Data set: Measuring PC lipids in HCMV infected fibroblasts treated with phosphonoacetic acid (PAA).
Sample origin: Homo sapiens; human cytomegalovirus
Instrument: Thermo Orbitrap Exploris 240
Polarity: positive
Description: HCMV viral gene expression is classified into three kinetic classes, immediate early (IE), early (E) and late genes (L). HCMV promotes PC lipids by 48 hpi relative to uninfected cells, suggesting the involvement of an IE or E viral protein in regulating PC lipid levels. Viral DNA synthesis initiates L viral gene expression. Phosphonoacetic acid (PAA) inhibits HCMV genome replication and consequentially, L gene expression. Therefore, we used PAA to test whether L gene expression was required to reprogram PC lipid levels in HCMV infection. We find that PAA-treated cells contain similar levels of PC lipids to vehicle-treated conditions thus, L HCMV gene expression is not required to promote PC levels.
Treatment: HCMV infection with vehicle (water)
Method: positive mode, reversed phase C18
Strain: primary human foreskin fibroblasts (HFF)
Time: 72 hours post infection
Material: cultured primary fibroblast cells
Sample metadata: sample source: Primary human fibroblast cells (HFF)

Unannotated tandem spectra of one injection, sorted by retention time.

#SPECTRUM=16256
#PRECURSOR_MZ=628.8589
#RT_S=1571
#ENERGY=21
#mass,Rel. Int.
202.078,100.0
158.964,20.4
356.908,15.3
319.913,15.0

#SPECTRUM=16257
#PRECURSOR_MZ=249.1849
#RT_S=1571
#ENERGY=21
#mass,Rel. Int.
249.185,100.0
202.078,54.6
192.151,12.7
93.047,12.2
74.910,11.7
185.176,11.6
69.998,11.4

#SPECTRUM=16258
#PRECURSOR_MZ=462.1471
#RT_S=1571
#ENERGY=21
#mass,Rel. Int.
202.078,100.0
95.504,21.8
97.614,20.0
58.293,19.1
122.068,18.7
218.360,17.5
203.084,17.3
53.730,17.2
90.235,16.9
67.257,16.4

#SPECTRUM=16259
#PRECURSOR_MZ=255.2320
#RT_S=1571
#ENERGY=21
#mass,Rel. Int.
202.078,100.0
194.010,64.1
255.232,38.8
210.185,31.3
237.221,23.0
156.086,18.8
180.071,16.1

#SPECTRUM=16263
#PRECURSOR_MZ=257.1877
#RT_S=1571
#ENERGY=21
#mass,Rel. Int.
257.188,100.0
202.078,61.5
121.157,12.3
74.032,11.7
50.978,11.5
109.021,11.3
215.075,11.1
95.893,10.5
195.014,10.3

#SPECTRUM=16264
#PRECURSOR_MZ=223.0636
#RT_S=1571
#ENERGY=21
#mass,Rel. Int.
223.063,100.0
202.078,74.8
149.023,23.0
193.904,15.7
203.084,14.3
199.865,13.4
95.868,12.7
159.973,12.1
118.965,11.2

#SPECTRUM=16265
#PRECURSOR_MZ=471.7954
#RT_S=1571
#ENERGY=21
#mass,Rel. Int.
202.078,100.0
62.973,21.5
469.426,20.8
55.980,20.0
82.109,19.6
289.949,19.4
158.885,19.4
393.041,19.0
246.887,18.9

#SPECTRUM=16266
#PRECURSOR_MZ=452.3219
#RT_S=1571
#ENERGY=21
#mass,Rel. Int.
202.078,100.0
452.318,19.3
55.932,19.2
438.298,14.2
330.036,14.1
118.972,13.1
61.940,13.1

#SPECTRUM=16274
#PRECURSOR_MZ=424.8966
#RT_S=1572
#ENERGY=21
#mass,Rel. Int.
203.085,100.0
158.964,53.4
424.895,36.2
106.869,12.8
94.893,12.8
104.996,12.4
93.005,11.6

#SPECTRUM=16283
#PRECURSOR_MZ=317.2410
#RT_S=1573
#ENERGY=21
#mass,Rel. Int.
102.128,100.0
63.002,34.4
141.091,31.9
239.072,31.7
106.906,31.6
138.971,30.8
146.940,28.9
154.080,28.0

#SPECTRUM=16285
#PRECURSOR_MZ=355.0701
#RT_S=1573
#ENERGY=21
#mass,Rel. Int.
355.070,100.0
203.085,64.3
285.010,17.8
73.047,16.9
239.140,9.5
251.090,8.9
152.113,8.7
55.982,8.5
185.042,8.4
262.031,8.4

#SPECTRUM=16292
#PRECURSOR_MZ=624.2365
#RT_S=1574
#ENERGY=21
#mass,Rel. Int.
203.085,100.0
624.236,33.0
221.084,26.9
239.095,21.0
308.915,12.3
111.141,12.2
516.991,12.2
263.927,12.0
272.797,11.5
295.101,11.3

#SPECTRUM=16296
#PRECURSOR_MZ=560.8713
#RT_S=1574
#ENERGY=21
#mass,Rel. Int.
203.085,100.0
560.872,18.4
158.964,16.7
403.867,16.5
375.057,15.9
144.864,15.9
447.879,15.1
374.858,14.7
191.042,14.6
239.088,13.0

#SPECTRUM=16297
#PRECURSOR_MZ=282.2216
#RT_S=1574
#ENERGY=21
#mass,Rel. Int.
282.222,100.0
71.599,18.7
57.362,18.2
93.443,15.9
104.516,15.6
82.143,15.2
86.840,15.2
55.804,15.1
53.636,14.5

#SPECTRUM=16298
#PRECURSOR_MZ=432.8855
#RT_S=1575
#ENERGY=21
#mass,Rel. Int.
98.984,100.0
268.303,73.1
117.021,71.5
415.253,67.9
319.062,66.6

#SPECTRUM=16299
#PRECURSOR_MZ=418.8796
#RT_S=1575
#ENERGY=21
#mass,Rel. Int.
282.905,100.0
88.384,90.4
116.391,83.4
95.788,79.4
378.465,76.8
140.069,76.7
55.332,73.8

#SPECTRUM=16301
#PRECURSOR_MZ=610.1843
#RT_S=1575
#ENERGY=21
#mass,Rel. Int.
610.185,100.0
355.071,63.1
203.085,49.7
221.085,14.8
118.087,8.6
281.053,7.5

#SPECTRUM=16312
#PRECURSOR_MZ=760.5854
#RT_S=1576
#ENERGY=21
#mass,Rel. Int.
203.085,100.0
184.074,84.1
299.062,75.3
760.582,51.6
505.107,48.1
281.051,46.2
301.059,44.1
417.035,44.0
355.070,41.1
149.045,38.6

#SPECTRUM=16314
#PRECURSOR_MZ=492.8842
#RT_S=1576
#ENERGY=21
#mass,Rel. Int.
102.128,100.0
203.085,72.7
158.964,35.5
315.874,10.5
156.869,9.8
307.128,9.8

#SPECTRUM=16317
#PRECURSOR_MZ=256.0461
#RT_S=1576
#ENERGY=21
#mass,Rel. Int.
256.046,100.0
194.009,83.7
203.086,42.2
185.144,7.8
222.958,7.4
254.243,7.1

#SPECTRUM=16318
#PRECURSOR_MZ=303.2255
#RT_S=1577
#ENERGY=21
#mass,Rel. Int.
102.128,100.0
103.413,50.0
270.565,44.9
270.547,44.1
73.631,42.3
53.343,40.8
86.365,38.7
145.372,37.9
90.052,37.3
121.741,36.7

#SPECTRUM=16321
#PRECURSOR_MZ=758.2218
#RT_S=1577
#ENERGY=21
#mass,Rel. Int.
758.222,100.0
299.062,28.9
359.029,16.3
415.037,13.5
429.090,12.1
355.070,11.8
281.052,11.1
503.106,10.7
221.084,7.6
239.095,6.7

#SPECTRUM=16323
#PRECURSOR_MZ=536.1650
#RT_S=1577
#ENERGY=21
#mass,Rel. Int.
203.086,100.0
536.165,61.9
299.062,31.6
281.053,20.2
116.009,17.9
96.025,17.8
196.235,16.6
163.214,14.8

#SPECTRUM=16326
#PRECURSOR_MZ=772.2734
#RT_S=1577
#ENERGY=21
#mass,Rel. Int.
203.085,100.0
772.275,33.1
442.489,20.7
762.859,19.5
103.136,19.1
552.237,18.3
89.892,15.4
239.095,15.1
335.111,14.9
226.907,13.7

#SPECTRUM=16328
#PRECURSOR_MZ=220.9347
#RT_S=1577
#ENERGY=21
#mass,Rel. Int.
90.977,100.0
203.070,51.2
105.045,48.2
220.934,47.3
99.932,44.7
161.096,43.8
67.882,43.0

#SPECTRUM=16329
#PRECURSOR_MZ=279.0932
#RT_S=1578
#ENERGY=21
#mass,Rel. Int.
149.023,100.0
279.092,65.2
167.034,22.4
57.070,18.7
251.071,12.1
68.953,8.8
82.945,8.7
110.025,8.4
118.867,8.4
55.038,8.1

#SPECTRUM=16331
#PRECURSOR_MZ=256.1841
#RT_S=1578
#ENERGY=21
#mass,Rel. Int.
256.184,100.0
194.009,13.9
203.085,6.5
88.076,1.9
178.011,1.0
121.091,1.0

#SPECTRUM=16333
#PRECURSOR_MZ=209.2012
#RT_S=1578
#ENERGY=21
#mass,Rel. Int.
209.201,100.0
198.084,1.5
191.179,1.5
78.994,1.4
166.114,1.4
76.038,1.3
109.978,1.2

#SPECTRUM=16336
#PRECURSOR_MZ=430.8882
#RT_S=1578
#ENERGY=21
#mass,Rel. Int.
158.964,100.0
98.984,50.8
196.041,24.8
288.109,22.9
389.034,20.5

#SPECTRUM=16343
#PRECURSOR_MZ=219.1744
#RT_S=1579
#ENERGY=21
#mass,Rel. Int.
219.174,100.0
112.109,4.6
96.045,3.8
118.160,3.4

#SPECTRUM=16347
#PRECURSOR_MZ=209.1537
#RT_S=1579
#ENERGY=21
#mass,Rel. Int.
209.154,100.0
149.023,26.9
200.025,11.9
81.047,11.1
127.103,10.8
123.960,10.6
145.963,10.6

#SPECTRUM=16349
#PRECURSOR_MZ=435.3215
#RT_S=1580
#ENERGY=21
#mass,Rel. Int.
307.881,100.0
54.012,99.8
344.967,99.4
164.894,98.2
92.088,91.4
208.889,82.9

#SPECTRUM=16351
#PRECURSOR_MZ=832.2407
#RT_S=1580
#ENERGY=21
#mass,Rel. Int.
832.240,100.0
355.070,52.0
299.062,16.9
239.095,12.2
415.036,10.4
221.085,9.0
359.029,8.4
429.089,7.3
281.051,7.1
285.010,7.1

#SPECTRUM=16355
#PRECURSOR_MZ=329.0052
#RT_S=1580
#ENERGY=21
#mass,Rel. Int.
50.049,100.0
76.040,87.0
263.711,80.5
52.019,79.8
143.083,79.3
148.912,74.6

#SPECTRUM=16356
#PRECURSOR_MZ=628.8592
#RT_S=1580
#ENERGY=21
#mass,Rel. Int.
492.885,100.0
142.124,64.6
90.898,64.4
104.940,63.4
328.814,63.1
435.110,62.3
348.207,61.0
435.046,59.9
78.890,56.8
68.090,56.3

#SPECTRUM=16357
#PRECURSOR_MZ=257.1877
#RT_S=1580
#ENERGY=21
#mass,Rel. Int.
257.188,100.0
103.102,6.6
61.953,6.1
70.937,5.6
53.897,5.5
69.955,5.3
207.842,5.1

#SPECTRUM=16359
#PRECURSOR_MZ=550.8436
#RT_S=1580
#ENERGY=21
#mass,Rel. Int.
203.085,100.0
143.069,16.7
107.006,14.8
499.000,13.5
65.088,13.3

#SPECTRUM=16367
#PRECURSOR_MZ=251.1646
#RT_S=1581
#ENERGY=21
#mass,Rel. Int.
251.164,100.0
203.085,54.8
98.984,17.7
166.128,13.8
71.997,11.4
55.975,10.3

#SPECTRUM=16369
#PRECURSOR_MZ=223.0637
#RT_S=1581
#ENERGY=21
#mass,Rel. Int.
223.064,100.0
149.024,32.2
130.934,16.4
151.119,16.3
149.933,15.7
166.067,14.9
94.884,14.7
53.892,14.2

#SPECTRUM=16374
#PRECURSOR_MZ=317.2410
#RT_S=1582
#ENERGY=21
#mass,Rel. Int.
102.128,100.0
299.163,33.4
99.078,14.5
199.823,13.7

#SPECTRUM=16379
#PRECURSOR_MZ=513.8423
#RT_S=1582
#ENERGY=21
#mass,Rel. Int.
286.486,100.0
203.086,97.3
326.520,93.8
77.555,89.0
309.941,86.9

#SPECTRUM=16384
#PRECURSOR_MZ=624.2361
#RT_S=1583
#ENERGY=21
#mass,Rel. Int.
624.235,100.0
221.084,83.9
239.095,58.3
203.085,56.4
74.001,35.4
184.161,34.7

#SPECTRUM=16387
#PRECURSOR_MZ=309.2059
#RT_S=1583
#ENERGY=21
#mass,Rel. Int.
202.078,100.0
309.206,56.2
221.117,19.3
172.791,15.8
139.977,15.7
246.252,13.2
70.067,12.7

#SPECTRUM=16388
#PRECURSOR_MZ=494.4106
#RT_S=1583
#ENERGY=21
#mass,Rel. Int.
64.074,100.0
190.872,92.1
472.309,88.9
105.947,88.6
53.012,83.6

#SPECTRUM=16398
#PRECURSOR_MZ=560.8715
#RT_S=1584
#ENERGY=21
#mass,Rel. Int.
202.078,100.0
158.964,38.9
441.151,18.9
157.047,17.6
288.923,16.9
69.878,16.7
202.016,16.1
84.945,15.8
87.030,15.1
90.057,14.9

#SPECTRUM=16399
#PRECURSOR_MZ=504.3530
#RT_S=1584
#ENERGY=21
#mass,Rel. Int.
102.128,100.0
447.148,35.3
371.307,33.7
94.866,30.6

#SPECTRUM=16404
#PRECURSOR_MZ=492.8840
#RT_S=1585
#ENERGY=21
#mass,Rel. Int.
102.128,100.0
158.964,15.0
492.884,11.8
103.131,5.9
85.101,4.7
414.898,3.5
337.407,3.5
149.024,3.3
318.293,3.1
486.181,3.0

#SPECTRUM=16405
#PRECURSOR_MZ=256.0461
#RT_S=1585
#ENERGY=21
#mass,Rel. Int.
256.046,100.0
194.009,69.1

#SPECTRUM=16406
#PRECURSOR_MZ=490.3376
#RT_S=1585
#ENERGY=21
#mass,Rel. Int.
290.838,100.0
54.055,94.4
74.100,92.4
304.786,91.8

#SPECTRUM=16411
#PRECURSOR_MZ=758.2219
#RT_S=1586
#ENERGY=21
#mass,Rel. Int.
758.221,100.0
299.062,37.5
359.028,19.8
355.069,15.8
415.037,12.3
281.051,10.4
503.107,10.3
429.088,9.5
167.055,8.3
221.084,7.9

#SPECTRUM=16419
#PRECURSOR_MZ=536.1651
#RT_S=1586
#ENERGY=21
#mass,Rel. Int.
536.164,100.0
191.110,42.6
415.035,37.3
281.050,37.0
286.150,36.6
133.086,34.4
203.071,32.6
66.936,32.3

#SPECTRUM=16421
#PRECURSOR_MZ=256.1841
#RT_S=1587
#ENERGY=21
#mass,Rel. Int.
256.184,100.0
194.009,13.1
88.076,1.5
102.092,1.1

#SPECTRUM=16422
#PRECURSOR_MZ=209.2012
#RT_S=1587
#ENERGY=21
#mass,Rel. Int.
209.201,100.0
149.024,1.6
47.932,0.8
151.148,0.7
80.051,0.6

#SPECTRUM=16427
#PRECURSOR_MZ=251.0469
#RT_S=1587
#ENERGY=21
#mass,Rel. Int.
251.047,100.0
98.984,15.6
223.075,12.7
174.992,11.3
109.920,7.8
158.924,7.4
134.992,6.9
237.823,6.5

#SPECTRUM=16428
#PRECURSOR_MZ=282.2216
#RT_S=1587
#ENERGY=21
#mass,Rel. Int.
282.222,100.0
203.085,56.7
220.264,10.9
80.070,10.0
111.924,9.2
173.185,9.1
133.946,9.1
187.111,8.9
60.898,8.4
55.025,8.4

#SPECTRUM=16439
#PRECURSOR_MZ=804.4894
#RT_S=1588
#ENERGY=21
#mass,Rel. Int.
804.488,100.0
105.070,38.5
133.086,21.4
665.476,20.1
466.957,19.4
96.056,18.8
522.103,17.1
104.015,16.4
744.773,16.4
190.072,16.1

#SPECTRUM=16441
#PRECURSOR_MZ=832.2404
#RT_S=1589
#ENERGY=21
#mass,Rel. Int.
832.239,100.0
355.070,60.0
299.062,17.6
239.095,13.1
415.036,11.9
359.027,9.0
221.085,8.2
225.043,8.1
429.090,7.1
281.052,6.7

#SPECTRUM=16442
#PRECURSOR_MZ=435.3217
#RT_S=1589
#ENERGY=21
#mass,Rel. Int.
98.984,100.0
131.755,81.1
104.502,76.9
81.200,74.1
128.493,73.3
70.598,73.2
139.545,70.1
91.349,69.1
71.284,65.5

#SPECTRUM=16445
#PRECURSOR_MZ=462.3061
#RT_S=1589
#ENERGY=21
#mass,Rel. Int.
60.081,100.0
462.313,45.3
306.974,38.3
359.029,34.8
132.994,33.8

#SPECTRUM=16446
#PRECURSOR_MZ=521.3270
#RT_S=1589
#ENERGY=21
#mass,Rel. Int.
521.328,100.0
512.816,47.9
133.086,44.3
224.869,28.5
173.939,27.7
232.281,25.4
